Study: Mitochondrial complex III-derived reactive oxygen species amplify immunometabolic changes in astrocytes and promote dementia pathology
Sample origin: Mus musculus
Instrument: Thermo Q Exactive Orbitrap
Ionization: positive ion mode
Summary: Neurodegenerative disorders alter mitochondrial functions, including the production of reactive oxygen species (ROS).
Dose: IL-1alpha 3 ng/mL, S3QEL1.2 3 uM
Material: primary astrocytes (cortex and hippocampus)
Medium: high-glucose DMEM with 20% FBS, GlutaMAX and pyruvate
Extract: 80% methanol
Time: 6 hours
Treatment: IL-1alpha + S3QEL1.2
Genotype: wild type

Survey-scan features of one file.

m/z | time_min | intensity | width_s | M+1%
83.060 | 0.51 | 2.8e6 | 11 | -
83.060 | 0.65 | 3.2e6 | 7 | -
83.060 | 0.71 | 2.9e6 | 12 | -
83.060 | 0.97 | 2.9e6 | 12 | -
81.045 | 0.97 | 1.4e6 | 16 | -
83.060 | 1.42 | 2.9e6 | 16 | -
81.045 | 1.45 | 1.3e6 | 11 | -
81.045 | 1.67 | 1.4e6 | 17 | -
83.060 | 1.69 | 5.9e6 | 17 | -
553.389 | 1.69 | 1.2e6 | 7 | 35
680.479 | 1.71 | 1.1e6 | 10 | 46
492.323 | 1.71 | 5.9e5 | 13 | 27
934.639 | 1.71 | 4.7e5 | 10 | 59
531.407 | 1.73 | 1.6e7 | 11 | 35
589.460 | 1.73 | 2.8e6 | 13 | 40
663.453 | 1.73 | 9.6e5 | 9 | 43
149.023 | 1.73 | 6.4e5 | 12 | 9
74.096 | 1.73 | 6.2e5 | 17 | -
721.506 | 1.73 | 6.1e5 | 7 | 50
564.428 | 1.73 | 5.6e5 | 10 | 33
391.284 | 1.75 | 5.5e6 | 12 | 26
84.508 | 1.75 | 7.8e5 | 5 | -
782.568 | 1.77 | 1.1e7 | 12 | 51
808.583 | 1.77 | 1.0e7 | 13 | 52
806.568 | 1.77 | 3.6e6 | 11 | 51
836.614 | 1.77 | 1.5e6 | 13 | 58
832.583 | 1.77 | 1.4e6 | 11 | 49
746.568 | 1.77 | 1.2e6 | 13 | -
750.541 | 1.77 | 1.0e6 | 14 | 54
794.567 | 1.77 | 7.5e5 | 13 | 54
764.521 | 1.77 | 6.9e5 | 12 | 54
804.551 | 1.77 | 6.3e5 | 13 | 52
752.556 | 1.77 | 6.0e5 | 14 | 50
830.567 | 1.77 | 5.9e5 | 13 | 43
790.534 | 1.77 | 5.7e5 | 13 | 49
740.521 | 1.77 | 5.1e5 | 13 | 39
748.526 | 1.77 | 4.7e5 | 13 | 49
86.951 | 1.77 | 4.4e5 | 12 | -
760.583 | 1.79 | 2.0e7 | 13 | 44
522.161 | 1.79 | 1.7e7 | 16 | 31
732.552 | 1.79 | 9.4e6 | 13 | 45
810.598 | 1.79 | 7.1e6 | 12 | 47
758.568 | 1.79 | 4.8e6 | 12 | 48
786.599 | 1.79 | 3.7e6 | 12 | 54
706.537 | 1.79 | 2.1e6 | 13 | 43
780.552 | 1.79 | 2.0e6 | 12 | 50
834.599 | 1.79 | 1.8e6 | 11 | 52
766.536 | 1.79 | 1.2e6 | 13 | 49
794.604 | 1.79 | 7.9e5 | 12 | 47
756.552 | 1.79 | 7.8e5 | 13 | 43
766.573 | 1.79 | 7.7e5 | 11 | 45
718.537 | 1.79 | 6.5e5 | 14 | 43
720.553 | 1.79 | 6.2e5 | 13 | 44
796.582 | 1.79 | 6.0e5 | 12 | 49
792.551 | 1.79 | 5.3e5 | 14 | 70
792.588 | 1.79 | 4.9e5 | 12 | 67
772.584 | 1.79 | 4.3e5 | 13 | 63
734.568 | 1.81 | 4.6e6 | 13 | 47
730.537 | 1.81 | 1.7e6 | 13 | 47
768.551 | 1.81 | 1.4e6 | 14 | 52
704.522 | 1.81 | 8.6e5 | 13 | 41
754.536 | 1.81 | 6.3e5 | 16 | -
774.542 | 1.81 | 5.4e5 | 13 | 45
744.552 | 1.81 | 4.3e5 | 13 | 49
724.526 | 1.83 | 6.8e5 | 13 | 43
747.571 | 1.83 | 5.8e5 | 13 | 35
768.588 | 1.83 | 5.4e5 | 13 | 55
836.544 | 1.83 | 4.8e5 | 16 | 48
774.598 | 1.83 | 4.6e5 | 13 | 48
74.096 | 1.85 | 7.0e5 | 13 | -
703.574 | 1.87 | 2.5e6 | 16 | 43
580.214 | 1.87 | 1.6e6 | 23 | 37
701.558 | 1.87 | 6.7e5 | 16 | 43
731.605 | 1.87 | 6.6e5 | 15 | 42
432.237 | 1.87 | 4.5e5 | 15 | 32
414.284 | 1.91 | 4.0e6 | 17 | 26
341.195 | 1.91 | 1.6e6 | 17 | 19
397.258 | 1.91 | 1.3e6 | 17 | 26
267.122 | 1.91 | 9.8e5 | 17 | 19
285.133 | 1.91 | 7.9e5 | 17 | 15
83.060 | 1.95 | 5.6e6 | 8 | -
144.982 | 1.99 | 4.7e5 | 30 | -
309.227 | 2.01 | 4.3e5 | 12 | 16
83.060 | 2.03 | 5.4e6 | 5 | -
163.133 | 2.09 | 8.2e6 | 13 | 9
81.045 | 2.09 | 1.4e6 | 53 | -
180.159 | 2.09 | 1.2e6 | 13 | 9
107.070 | 2.09 | 4.3e5 | 13 | -
426.357 | 2.11 | 1.9e6 | 22 | 30
83.060 | 2.13 | 5.3e6 | 10 | -
524.371 | 2.13 | 1.9e6 | 22 | 30
448.341 | 2.13 | 5.0e5 | 22 | 31
522.355 | 2.15 | 1.8e6 | 22 | 28
544.338 | 2.15 | 4.6e5 | 22 | 34
400.342 | 2.19 | 1.8e6 | 22 | 25
398.326 | 2.22 | 1.3e6 | 20 | 24
496.339 | 2.26 | 3.1e6 | 23 | 27
83.060 | 2.28 | 5.1e6 | 18 | -
372.310 | 2.30 | 6.6e5 | 19 | 24
494.323 | 2.30 | 5.6e5 | 22 | 27
370.295 | 2.32 | 4.6e5 | 19 | -
239.148 | 2.49 | 4.9e5 | 11 | 10
114.091 | 2.63 | 1.5e6 | 238 | -
195.122 | 2.65 | 1.3e6 | 9 | 8
83.060 | 2.83 | 3.5e6 | 5 | -
244.190 | 2.89 | 1.2e6 | 5 | 13
151.096 | 2.89 | 9.8e5 | 7 | 7
226.180 | 2.89 | 7.3e5 | 5 | 14
83.060 | 2.96 | 3.6e6 | 35 | -
98.071 | 3.03 | 4.6e5 | 54 | -
79.021 | 3.05 | 1.2e7 | 5 | -
79.021 | 3.12 | 5.1e7 | 5 | -
79.021 | 3.18 | 8.0e7 | 5 | -
157.035 | 3.22 | 8.8e5 | 17 | 5
79.021 | 3.24 | 8.8e7 | 6 | 0
120.048 | 3.24 | 4.4e6 | 26 | 5
80.024 | 3.27 | 2.1e6 | 22 | 11
80.020 | 3.27 | 7.8e5 | 22 | -
79.021 | 3.33 | 8.6e7 | 13 | 0
123.055 | 3.42 | 1.7e7 | 21 | 0
124.058 | 3.42 | 1.1e6 | 21 | -
81.045 | 3.48 | 1.5e6 | 46 | -
79.021 | 3.53 | 4.1e7 | 9 | -
81.017 | 3.59 | 1.5e6 | 16 | -
81.045 | 3.70 | 1.5e6 | 17 | -
95.060 | 3.70 | 5.4e5 | 394 | -
81.045 | 3.84 | 1.4e6 | 5 | -
245.099 | 3.95 | 4.6e5 | 35 | 10
83.060 | 3.97 | 3.3e6 | 9 | -
79.021 | 4.06 | 6.5e6 | 16 | -
81.045 | 4.06 | 1.5e6 | 20 | -
170.081 | 4.17 | 7.3e6 | 20 | 9
152.070 | 4.17 | 5.8e5 | 16 | 9
83.060 | 4.22 | 3.7e6 | 17 | -
83.060 | 4.28 | 3.7e6 | 25 | -
79.021 | 4.33 | 4.3e6 | 28 | -
355.063 | 4.46 | 1.2e6 | 20 | 21
81.045 | 4.50 | 1.5e6 | 53 | -
246.170 | 4.50 | 1.3e6 | 25 | 14
247.166 | 4.59 | 7.2e5 | 189 | -
124.087 | 4.70 | 8.0e5 | 198 | -
79.021 | 4.72 | 2.4e6 | 30 | -
130.159 | 4.77 | 4.8e6 | 23 | 0
131.162 | 4.77 | 4.4e5 | 23 | 4
83.060 | 5.06 | 3.5e6 | 26 | -
232.154 | 5.15 | 3.5e6 | 17 | 12
98.071 | 5.15 | 4.4e5 | 158 | -
79.021 | 5.28 | 1.5e6 | 7 | -
83.060 | 5.31 | 3.3e6 | 8 | -
134.117 | 5.35 | 5.8e5 | 16 | 6
81.045 | 5.42 | 1.3e6 | 9 | -
81.045 | 5.58 | 1.3e6 | 12 | -
210.133 | 5.66 | 9.3e5 | 16 | 8
123.055 | 5.66 | 6.6e5 | 28 | -
81.045 | 5.71 | 1.3e6 | 7 | -
172.119 | 5.71 | 1.2e6 | 12 | 7
114.066 | 5.73 | 2.8e7 | 13 | 5
227.125 | 5.73 | 2.0e6 | 11 | 9
136.048 | 5.73 | 1.7e6 | 16 | 5
115.069 | 5.84 | 7.7e5 | 7 | -
128.953 | 5.89 | 4.4e5 | 52 | -
83.060 | 5.91 | 3.4e6 | 5 | -
218.138 | 5.97 | 5.6e6 | 15 | 11
83.060 | 6.00 | 3.9e6 | 20 | -
146.117 | 6.00 | 1.7e6 | 23 | 8
206.027 | 6.00 | 4.6e5 | 93 | 11
158.117 | 6.02 | 3.6e6 | 15 | 8
216.170 | 6.02 | 4.3e5 | 15 | 11
163.133 | 6.08 | 2.5e6 | 80 | -
165.051 | 6.17 | 4.7e6 | 92 | -
189.073 | 6.17 | 3.5e6 | 15 | 6
83.060 | 6.26 | 3.4e6 | 7 | -
137.046 | 6.31 | 3.4e6 | 16 | 6
83.060 | 6.33 | 3.5e6 | 5 | -
159.028 | 6.35 | 1.1e6 | 16 | 6
83.060 | 6.37 | 3.6e6 | 5 | -
184.056 | 6.39 | 7.1e5 | 18 | -
225.083 | 6.39 | 4.3e5 | 18 | 13
203.062 | 6.42 | 4.3e5 | 12 | 12
247.004 | 6.46 | 4.7e5 | 81 | 13
81.045 | 6.59 | 1.4e6 | 35 | -
144.102 | 6.59 | 1.3e6 | 14 | 7
121.084 | 6.59 | 1.0e6 | 5 | -
311.084 | 6.61 | 4.5e5 | 19 | -
83.060 | 6.63 | 4.9e6 | 7 | -
262.164 | 6.63 | 9.9e5 | 15 | 14
123.055 | 6.63 | 6.9e5 | 54 | -
126.055 | 6.63 | 4.8e5 | 73 | -
165.051 | 6.67 | 5.2e6 | 14 | -
166.086 | 6.69 | 9.7e7 | 14 | 10
120.081 | 6.69 | 2.5e7 | 12 | 9
83.060 | 6.69 | 4.5e6 | 9 | -
207.112 | 6.69 | 1.5e6 | 14 | 13
289.103 | 6.69 | 1.2e6 | 16 | 18
210.050 | 6.69 | 1.1e6 | 17 | 11
118.065 | 6.69 | 9.4e5 | 12 | 9
79.021 | 6.69 | 8.4e5 | 14 | -
144.081 | 6.69 | 6.2e5 | 14 | 12
103.054 | 6.69 | 5.0e5 | 9 | 9
518.213 | 6.71 | 6.9e5 | 11 | 43
